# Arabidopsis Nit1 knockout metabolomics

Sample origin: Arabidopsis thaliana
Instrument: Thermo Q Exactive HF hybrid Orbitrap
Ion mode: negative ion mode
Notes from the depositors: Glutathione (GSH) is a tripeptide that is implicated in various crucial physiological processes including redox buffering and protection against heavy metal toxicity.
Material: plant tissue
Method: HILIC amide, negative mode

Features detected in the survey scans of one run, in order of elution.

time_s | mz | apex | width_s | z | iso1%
323 | 100.9324 | 5.1e5 | 9 | - | -
323 | 117.0182 | 3.8e5 | 9 | - | -
323 | 505.2578 | 3.6e5 | 2 | 1 | 24
323 | 311.1351 | 3.0e5 | 5 | 1 | 9
323 | 400.0743 | 4.0e5 | 3 | 1 | 12
324 | 207.0294 | 4.7e6 | 4 | 1 | 11
324 | 492.1041 | 2.9e6 | 2 | 1 | 18
324 | 363.0741 | 8.6e5 | 4 | 1 | 16
324 | 362.0780 | 2.8e5 | 3 | - | -
324 | 194.0487 | 2.7e5 | 3 | - | -
325 | 119.0338 | 4.1e5 | 9 | - | -
325 | 497.1676 | 2.8e5 | 7 | - | -
325 | 338.9665 | 3.9e5 | 5 | - | -
325 | 189.0332 | 2.9e5 | 7 | - | -
326 | 248.0798 | 5.6e5 | 7 | 2 | 32
326 | 717.1095 | 2.9e5 | 3 | - | -
327 | 331.5691 | 2.8e5 | 4 | - | -
327 | 115.0024 | 3.3e6 | 5 | 1 | 4
327 | 149.0233 | 3.0e6 | 3 | 1 | 6
327 | 179.0706 | 2.4e6 | 4 | 1 | 8
327 | 84.7694 | 2.0e6 | 3 | - | -
327 | 164.0469 | 1.9e6 | 3 | 1 | 10
327 | 71.0125 | 1.5e6 | 21 | - | -
327 | 531.0998 | 9.0e5 | 6 | 1 | 31
327 | 96.9588 | 8.1e5 | 2 | - | -
327 | 438.9977 | 7.9e5 | 5 | 1 | 39
327 | 679.1530 | 7.7e5 | 3 | 1 | 28
327 | 121.0283 | 7.4e5 | 4 | - | -
327 | 85.0185 | 5.9e5 | 4 | - | -
327 | 323.0415 | 5.8e5 | 2 | - | -
327 | 71.0114 | 3.5e5 | 4 | - | -
327 | 85.0202 | 3.2e5 | 4 | - | -
327 | 135.0440 | 3.2e5 | 2 | - | -
327 | 337.3682 | 3.1e5 | 2 | - | -
327 | 147.0444 | 2.8e5 | 1 | - | -
328 | 297.1193 | 4.0e6 | 5 | 1 | 14
328 | 84.7677 | 3.3e6 | 3 | - | -
328 | 91.0024 | 1.9e6 | 18 | - | -
328 | 307.0841 | 3.0e5 | 4 | - | -
329 | 437.0397 | 3.8e5 | 4 | - | -
